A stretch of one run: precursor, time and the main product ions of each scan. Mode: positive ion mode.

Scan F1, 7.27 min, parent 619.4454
289.948 = 1
290.929 = 1
321.241 = 2
323.259 = 10
324.262 = 1
331.958 = 3
333.952 = 1
349.969 = 1
351.964 = 2
371.974 = 1
393.975 = 3
413.982 = 3
415.977 = 2
455.993 = 4
457.988 = 1
475.999 = 4
477.995 = 7
540.011 = 18
541.013 = 2
558.023 = 6
617.429 = 1
619.446 = 100

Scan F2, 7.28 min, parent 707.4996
365.138 = 1
707.499 = 100

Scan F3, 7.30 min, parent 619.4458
125.993 = 1
274.935 = 1
287.954 = 1
289.946 = 1
321.243 = 6
322.247 = 1
323.258 = 1
331.956 = 2
333.951 = 1
351.964 = 1
393.976 = 3
413.982 = 2
415.980 = 2
455.993 = 2
457.989 = 1
475.998 = 3
477.995 = 6
478.992 = 1
540.011 = 16
541.014 = 1
558.023 = 5
619.446 = 100

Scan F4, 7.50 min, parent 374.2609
67.056 = 5
81.071 = 9
89.061 = 15
93.020 = 6
95.049 = 4
95.086 = 21
105.071 = 4
107.085 = 5
109.101 = 8
112.991 = 7
121.034 = 8
131.002 = 50
133.100 = 9
135.116 = 6
149.014 = 35
149.061 = 4
167.024 = 23
206.126 = 13
223.051 = 8
245.231 = 6
263.241 = 10
319.198 = 33
337.209 = 100
338.212 = 32
355.221 = 17

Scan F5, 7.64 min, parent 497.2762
121.062 = 4
123.042 = 9
123.085 = 3
137.058 = 10
139.038 = 4
163.073 = 4
165.053 = 3
177.088 = 5
179.067 = 4
179.104 = 3
181.084 = 9
189.044 = 3
197.078 = 4
209.080 = 8
219.102 = 3
223.095 = 8
235.130 = 3
237.112 = 5
251.129 = 7
255.121 = 4
265.106 = 3
267.166 = 11
285.175 = 15
293.138 = 7
303.188 = 33
304.184 = 5
307.152 = 4
309.174 = 4
317.178 = 3
321.200 = 7
335.183 = 3
367.140 = 3
395.205 = 10
441.212 = 16
442.214 = 6
497.275 = 100

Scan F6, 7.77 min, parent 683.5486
112.029 = 7
223.050 = 4
231.144 = 21
350.260 = 32
350.762 = 14
351.261 = 5
353.268 = 100
354.272 = 23

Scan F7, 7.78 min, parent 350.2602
81.070 = 6
93.021 = 21
95.086 = 12
99.021 = 11
109.100 = 6
112.029 = 77
112.993 = 6
121.034 = 23
131.002 = 74
149.012 = 55
153.005 = 5
167.023 = 32
223.049 = 72
224.054 = 5
231.145 = 7
295.196 = 36
296.202 = 4
313.207 = 50
313.275 = 6
314.212 = 9
331.218 = 100
332.221 = 15

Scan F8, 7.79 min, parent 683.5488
112.029 = 9
121.034 = 4
223.050 = 6
231.144 = 28
350.260 = 38
350.762 = 18
351.260 = 7
353.268 = 100
354.272 = 23

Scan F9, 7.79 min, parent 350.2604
84.017 = 5
85.103 = 7
90.016 = 5
93.022 = 12
95.085 = 10
98.976 = 8
99.021 = 11
112.028 = 61
121.034 = 24
131.002 = 66
149.014 = 44
167.025 = 16
223.050 = 60
224.055 = 5
295.195 = 28
313.206 = 46
314.210 = 10
331.218 = 100
332.223 = 14

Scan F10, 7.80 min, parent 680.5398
112.028 = 13
121.034 = 6
223.050 = 8
231.144 = 38
350.260 = 62
350.762 = 26
351.258 = 12
353.268 = 100
354.272 = 15
387.244 = 5

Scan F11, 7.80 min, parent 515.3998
85.102 = 4
112.028 = 74
121.034 = 31
123.042 = 22
131.003 = 18
137.057 = 5
149.013 = 12
165.052 = 5
177.088 = 5
179.068 = 6
181.084 = 9
183.063 = 6
195.098 = 8
197.079 = 13
211.094 = 5
223.050 = 66
223.095 = 6
231.144 = 100
237.111 = 6
240.150 = 5
251.128 = 5
255.125 = 5
295.198 = 13
313.210 = 16
313.277 = 7
331.218 = 39
332.220 = 7
349.227 = 10
350.259 = 35
350.760 = 32
351.264 = 7
387.246 = 19
388.245 = 6
405.255 = 9
513.279 = 5
513.359 = 10

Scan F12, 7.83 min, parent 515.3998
112.029 = 100
121.034 = 43
121.065 = 9
123.042 = 25
123.081 = 8
131.003 = 13
137.058 = 9
149.012 = 16
163.074 = 7
165.054 = 10
165.091 = 8
177.092 = 7
179.067 = 10
181.085 = 14
183.062 = 8
193.084 = 12
195.099 = 20
197.077 = 11
211.096 = 12
221.116 = 8
223.050 = 60
223.095 = 7
231.144 = 46
233.141 = 7
237.112 = 9
240.148 = 9
255.120 = 10
295.196 = 15
313.207 = 21
325.161 = 7
331.217 = 46
350.261 = 48
350.761 = 36
387.242 = 24
405.258 = 15
513.354 = 7

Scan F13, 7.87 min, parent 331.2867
67.055 = 16
71.087 = 18
79.056 = 21
81.071 = 50
83.087 = 20
85.103 = 26
91.055 = 47
93.070 = 41
95.086 = 100
97.102 = 15
105.071 = 35
107.086 = 26
109.102 = 57
117.071 = 34
119.086 = 43
121.101 = 30
123.118 = 23
129.071 = 16
131.087 = 47
133.101 = 52
135.116 = 17
143.086 = 17
145.102 = 59
147.117 = 37
149.060 = 15
157.104 = 14
159.118 = 25
161.132 = 21
169.102 = 14
171.116 = 17
173.134 = 24
187.149 = 20
215.181 = 14
239.238 = 13
313.277 = 18
329.249 = 29

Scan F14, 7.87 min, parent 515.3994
95.087 = 8
109.102 = 5
112.029 = 43
121.034 = 19
121.063 = 6
123.042 = 17
131.002 = 25
149.013 = 22
167.024 = 9
181.084 = 5
195.100 = 10
197.080 = 8
223.050 = 58
231.144 = 64
232.147 = 5
237.113 = 7
239.239 = 6
240.149 = 24
255.124 = 7
295.195 = 18
296.199 = 5
313.206 = 36
313.276 = 11
314.213 = 6
331.218 = 82
332.221 = 12
349.228 = 13
350.259 = 100
350.761 = 46
351.263 = 12
359.262 = 5
367.203 = 5
387.245 = 43
388.246 = 11
405.254 = 20
406.251 = 5

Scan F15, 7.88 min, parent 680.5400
231.144 = 13
240.149 = 4
350.260 = 43
350.761 = 19
351.258 = 8
353.269 = 100
354.271 = 17

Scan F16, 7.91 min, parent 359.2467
67.056 = 17
69.071 = 21
79.056 = 20
81.070 = 50
83.086 = 60
85.102 = 9
93.071 = 33
95.086 = 82
97.065 = 13
97.102 = 38
105.034 = 23
107.086 = 36
109.101 = 63
111.083 = 10
111.118 = 16
112.028 = 9
121.102 = 100
123.118 = 31
125.100 = 10
131.002 = 9
135.118 = 85
139.111 = 14
149.014 = 10
149.133 = 44
150.139 = 10
151.148 = 13
153.129 = 9
163.075 = 18
163.147 = 16
247.243 = 43
265.254 = 65
266.259 = 13
331.217 = 11
339.224 = 16
339.291 = 45
357.234 = 10

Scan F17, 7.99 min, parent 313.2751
95.050 = 6
95.086 = 7
97.066 = 8
105.034 = 74
109.103 = 13
110.106 = 5
121.103 = 4
123.082 = 6
149.060 = 100
150.063 = 9
181.084 = 8
223.097 = 6
311.185 = 6
313.275 = 4

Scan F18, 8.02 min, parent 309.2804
67.056 = 9
69.070 = 14
79.055 = 12
81.070 = 47
83.086 = 31
91.055 = 28
93.070 = 32
95.086 = 100
97.064 = 8
97.101 = 18
105.070 = 26
107.086 = 37
109.066 = 11
109.102 = 46
111.081 = 8
111.118 = 7
119.086 = 37
121.102 = 33
123.081 = 19
123.117 = 20
133.102 = 55
135.117 = 31
137.097 = 12
137.133 = 11
147.116 = 36
149.132 = 18
151.110 = 13
151.147 = 7
161.132 = 37
163.148 = 21
165.165 = 8
175.149 = 21
181.082 = 7
189.163 = 9
245.228 = 26
263.239 = 11

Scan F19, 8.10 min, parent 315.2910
69.070 = 8
79.055 = 12
81.070 = 17
83.087 = 18
93.071 = 17
95.086 = 23
97.066 = 19
97.102 = 24
98.070 = 5
101.060 = 5
105.034 = 50
106.037 = 4
107.086 = 20
109.101 = 20
111.082 = 9
111.119 = 11
121.102 = 35
122.106 = 5
125.095 = 9
135.117 = 35
139.112 = 20
149.061 = 100
149.133 = 36
150.063 = 13
150.135 = 5
153.127 = 6
163.148 = 22
177.162 = 5
181.084 = 5
181.158 = 6
191.177 = 5
195.176 = 7
247.242 = 27
265.254 = 12

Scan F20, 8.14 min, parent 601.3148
177.031 = 3
179.068 = 17
180.071 = 2
197.080 = 4
241.025 = 2
259.036 = 17
260.038 = 2
315.099 = 48
316.101 = 9
337.208 = 3
369.109 = 2
397.104 = 2
427.190 = 2
443.184 = 5
471.178 = 10
472.180 = 2
489.189 = 2
499.245 = 18
500.251 = 5
501.261 = 5
527.241 = 20
528.247 = 5
545.254 = 18
546.255 = 4
601.315 = 100

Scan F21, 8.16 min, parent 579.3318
134.984 = 4
152.996 = 12
162.980 = 14
180.991 = 57
191.012 = 4
199.001 = 6
216.992 = 13
219.007 = 12
235.001 = 45
236.004 = 4
237.052 = 8
244.987 = 24
262.996 = 100
263.999 = 13
275.069 = 4
281.007 = 4
291.066 = 4
319.058 = 13
375.122 = 5
449.194 = 9

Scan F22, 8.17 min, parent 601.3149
123.042 = 2
177.029 = 3
179.069 = 16
213.029 = 2
259.035 = 18
315.098 = 50
316.101 = 8
397.104 = 2
427.185 = 2
443.182 = 5
445.200 = 2
471.177 = 9
472.182 = 2
499.245 = 15
500.248 = 4
501.262 = 5
527.241 = 17
528.244 = 5
545.251 = 16
546.256 = 4
601.314 = 100

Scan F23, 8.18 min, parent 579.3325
152.995 = 8
162.979 = 12
180.990 = 56
188.995 = 5
191.012 = 7
199.001 = 6
216.991 = 11
219.006 = 14
235.001 = 35
236.004 = 4
237.053 = 10
244.986 = 27
262.996 = 100
264.000 = 10
293.117 = 4
319.059 = 9
449.193 = 7

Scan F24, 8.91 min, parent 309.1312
60.049 = 45
107.084 = 56
109.102 = 40
121.062 = 60
130.124 = 51
135.082 = 46
137.095 = 41
142.121 = 49
144.138 = 62
249.108 = 57
289.139 = 42
309.134 = 100

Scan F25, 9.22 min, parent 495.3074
85.065 = 5
95.086 = 5
97.065 = 5
109.064 = 5
109.104 = 8
111.116 = 4
113.059 = 4
121.062 = 8
123.041 = 12
123.082 = 14
123.116 = 5
137.056 = 11
137.095 = 6
137.133 = 6
151.148 = 4
153.051 = 5
163.077 = 4
163.150 = 4
177.090 = 5
179.069 = 6
181.085 = 11
193.082 = 6
195.097 = 6
209.072 = 8
211.091 = 8
223.096 = 7
235.132 = 5
237.107 = 6
249.112 = 7
255.121 = 4
295.157 = 6
307.155 = 6
309.133 = 4
493.232 = 8
493.352 = 7
495.308 = 100

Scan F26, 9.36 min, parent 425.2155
81.071 = 23
95.086 = 41
97.102 = 19
107.085 = 33
109.101 = 31
121.064 = 23
121.101 = 34
123.041 = 32
123.080 = 35
123.116 = 24
133.101 = 28
135.120 = 38
145.101 = 23
147.117 = 25
149.096 = 20
149.132 = 26
157.101 = 29
159.117 = 42
161.131 = 24
163.072 = 19
163.112 = 20
163.147 = 24
171.117 = 22
173.132 = 27
175.112 = 41
179.068 = 18
193.081 = 19
199.146 = 21
215.143 = 17
223.093 = 26
235.129 = 19
237.109 = 29
293.138 = 22
295.151 = 19
393.351 = 40
411.364 = 100

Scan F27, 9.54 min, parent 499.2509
121.063 = 5
123.041 = 14
123.081 = 5
137.056 = 5
163.072 = 5
165.052 = 5
179.065 = 5
181.084 = 7
195.097 = 6
223.095 = 5
235.132 = 4
237.108 = 4
255.121 = 4
309.170 = 4
497.325 = 100

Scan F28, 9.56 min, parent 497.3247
83.086 = 2
97.064 = 4
109.100 = 2
111.079 = 2
121.062 = 5
123.041 = 11
123.116 = 2
137.056 = 5
139.072 = 2
163.074 = 5
165.053 = 5
175.110 = 2
177.088 = 2
179.106 = 3
181.084 = 5
183.064 = 2
193.083 = 5
195.096 = 2
197.077 = 6
209.077 = 5
221.116 = 2
223.095 = 3
235.131 = 2
237.108 = 5
251.091 = 2
251.125 = 2
253.103 = 2
253.139 = 3
267.118 = 2
277.143 = 2
293.135 = 2
295.150 = 2
318.797 = 2
325.162 = 2
495.257 = 2
497.324 = 100

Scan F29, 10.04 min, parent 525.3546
99.043 = 4
109.100 = 4
113.060 = 6
121.064 = 7
123.041 = 20
123.080 = 9
123.117 = 5
137.059 = 6
137.132 = 7
151.074 = 4
165.052 = 5
165.089 = 6
181.082 = 7
183.061 = 6
193.084 = 6
195.099 = 4
205.082 = 4
209.080 = 10
221.112 = 6
223.095 = 9
235.131 = 5
237.107 = 7
249.111 = 5
251.089 = 5
251.125 = 4
267.121 = 6
277.174 = 4
279.120 = 4
279.156 = 5
283.116 = 6
293.142 = 4
295.154 = 10
323.144 = 6
335.183 = 5
523.288 = 5
525.356 = 100

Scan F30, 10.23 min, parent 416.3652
123.080 = 8
150.067 = 19
151.075 = 100
152.080 = 18
164.085 = 5
177.091 = 6
191.106 = 20
205.122 = 5
416.365 = 24

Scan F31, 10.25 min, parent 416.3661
123.042 = 5
123.080 = 10
150.068 = 20
151.075 = 100
152.080 = 11
177.092 = 7
181.084 = 4
191.106 = 19
255.118 = 5
416.364 = 19

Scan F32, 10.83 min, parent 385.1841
74.097 = 11
95.050 = 8
97.066 = 11
97.101 = 7
119.087 = 8
121.062 = 43
121.103 = 9
123.042 = 70
125.021 = 20
135.116 = 10
137.057 = 28
138.067 = 11
163.148 = 8
164.082 = 7
179.070 = 13
179.106 = 18
181.083 = 32
183.063 = 54
193.082 = 10
195.099 = 10
197.078 = 18
221.116 = 12
223.093 = 17
225.075 = 16
237.113 = 9
251.126 = 13
253.102 = 16
255.120 = 100
256.123 = 10
293.139 = 8
295.152 = 7
321.315 = 7
338.340 = 8
383.204 = 10
383.276 = 9
385.182 = 12

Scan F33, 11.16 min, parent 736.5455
74.097 = 100
121.064 = 10
123.042 = 15
137.058 = 12
153.052 = 6
181.084 = 7
191.068 = 5
193.080 = 5
195.100 = 8
197.078 = 15
209.078 = 11
211.091 = 7
221.116 = 6
235.093 = 5
237.110 = 7
251.128 = 5
253.103 = 7
253.141 = 7
255.122 = 8
271.115 = 8
283.115 = 6
313.161 = 6
323.148 = 7
327.177 = 7
329.156 = 7
365.160 = 5
367.169 = 5
379.171 = 5
385.181 = 5
397.181 = 5
399.199 = 6
403.194 = 6
415.191 = 6
437.211 = 7
665.514 = 6
733.531 = 5

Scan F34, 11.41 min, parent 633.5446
74.097 = 4
121.062 = 3
123.041 = 15
123.084 = 3
137.057 = 7
179.069 = 3
181.085 = 7
191.069 = 3
195.098 = 6
197.078 = 10
209.080 = 6
211.092 = 3
221.118 = 3
235.130 = 5
237.111 = 5
253.138 = 4
255.120 = 6
264.265 = 3
267.120 = 3
269.135 = 3
291.157 = 3
295.155 = 3
313.166 = 4
323.258 = 32
324.260 = 6
325.165 = 3
329.158 = 11
330.157 = 4
333.276 = 3
341.154 = 4
369.187 = 3
630.514 = 3
631.317 = 3
631.459 = 4
631.528 = 5
633.545 = 100

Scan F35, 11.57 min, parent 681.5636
74.096 = 2
121.061 = 2
123.041 = 8
137.056 = 4
163.074 = 2
179.069 = 2
181.082 = 6
193.084 = 2
195.098 = 4
197.079 = 3
209.078 = 5
211.092 = 3
221.115 = 2
223.092 = 4
237.110 = 4
253.103 = 2
253.140 = 1
255.119 = 3
263.125 = 2
267.118 = 2
295.113 = 2
295.151 = 2
311.146 = 3
313.164 = 2
323.146 = 3
325.166 = 3
337.104 = 2
341.158 = 3
351.178 = 2
365.137 = 6
367.169 = 2
369.189 = 2
381.185 = 2
385.180 = 1
679.356 = 2
681.565 = 100

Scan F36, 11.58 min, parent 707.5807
121.061 = 1
123.041 = 5
137.059 = 4
138.065 = 1
179.066 = 2
181.084 = 3
183.063 = 1
191.066 = 1
195.100 = 2
197.077 = 3
209.079 = 2
211.093 = 2
223.095 = 2
235.095 = 1
235.130 = 1
237.111 = 3
239.123 = 2
255.121 = 5
269.137 = 2
310.280 = 1
311.146 = 1
329.157 = 3
341.157 = 1
351.180 = 1
357.158 = 2
365.137 = 4
367.170 = 2
369.189 = 2
381.192 = 1
385.186 = 2
387.198 = 2
409.219 = 2
705.364 = 3
705.421 = 1
705.562 = 3
707.581 = 100

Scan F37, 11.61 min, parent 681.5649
121.063 = 2
123.041 = 6
137.057 = 3
179.068 = 2
181.084 = 5
193.083 = 3
195.101 = 3
197.081 = 3
209.082 = 2
211.094 = 3
221.079 = 1
221.116 = 3
223.094 = 2
237.111 = 4
251.123 = 2
253.104 = 2
253.141 = 1
255.120 = 4
267.120 = 1
281.101 = 1
283.117 = 2
307.149 = 2
311.152 = 2
313.159 = 2
323.146 = 1
325.162 = 2
328.230 = 1
329.160 = 2
337.105 = 2
337.159 = 1
339.179 = 2
341.155 = 2
365.135 = 3
369.184 = 1
385.179 = 2
681.566 = 100

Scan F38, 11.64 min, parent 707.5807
123.042 = 5
137.056 = 2
181.084 = 2
195.103 = 3
197.078 = 3
205.083 = 1
209.080 = 2
211.096 = 2
221.116 = 1
223.094 = 1
235.128 = 2
237.109 = 2
239.092 = 1
253.106 = 1
255.121 = 3
267.122 = 1
269.136 = 1
293.137 = 1
295.149 = 1
297.130 = 2
307.154 = 1
310.281 = 2
325.161 = 1
329.162 = 2
341.160 = 1
351.178 = 1
357.157 = 1
365.135 = 3
367.176 = 1
385.185 = 1
387.199 = 1
393.191 = 1
397.181 = 1
705.353 = 1
705.602 = 1
707.582 = 100

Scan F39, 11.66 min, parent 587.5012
74.097 = 4
121.062 = 4
123.042 = 11
137.057 = 10
153.050 = 5
164.079 = 4
165.051 = 3
179.067 = 4
181.084 = 17
183.063 = 4
193.082 = 6
195.099 = 8
197.079 = 14
209.078 = 14
211.093 = 6
221.115 = 4
223.096 = 8
237.109 = 11
251.127 = 5
253.105 = 4
255.122 = 12
267.123 = 4
279.159 = 3
283.115 = 3
283.267 = 3
295.150 = 5
305.245 = 8
311.148 = 5
313.164 = 7
323.145 = 4
329.159 = 13
585.302 = 4
585.437 = 5
585.487 = 5
585.532 = 4
587.501 = 100

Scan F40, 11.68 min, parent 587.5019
74.096 = 5
121.063 = 3
122.040 = 3
123.041 = 17
137.057 = 8
138.066 = 3
139.071 = 5
179.067 = 5
181.083 = 14
183.066 = 4
195.099 = 9
197.079 = 10
209.078 = 8
211.094 = 6
221.116 = 3
223.094 = 7
237.109 = 8
253.101 = 4
255.120 = 6
267.117 = 7
269.133 = 4
283.117 = 3
283.264 = 4
295.153 = 3
297.132 = 4
305.248 = 12
309.169 = 3
311.148 = 5
313.161 = 4
325.163 = 3
329.160 = 6
337.233 = 3
341.154 = 3
585.288 = 3
585.483 = 8
587.502 = 100

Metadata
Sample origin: Homo sapiens
Instrument: maXis
This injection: material: infant stool; clinical group: preterm infant; method: C18 RP-UHPLC, positive mode, Bruker maXis
Title: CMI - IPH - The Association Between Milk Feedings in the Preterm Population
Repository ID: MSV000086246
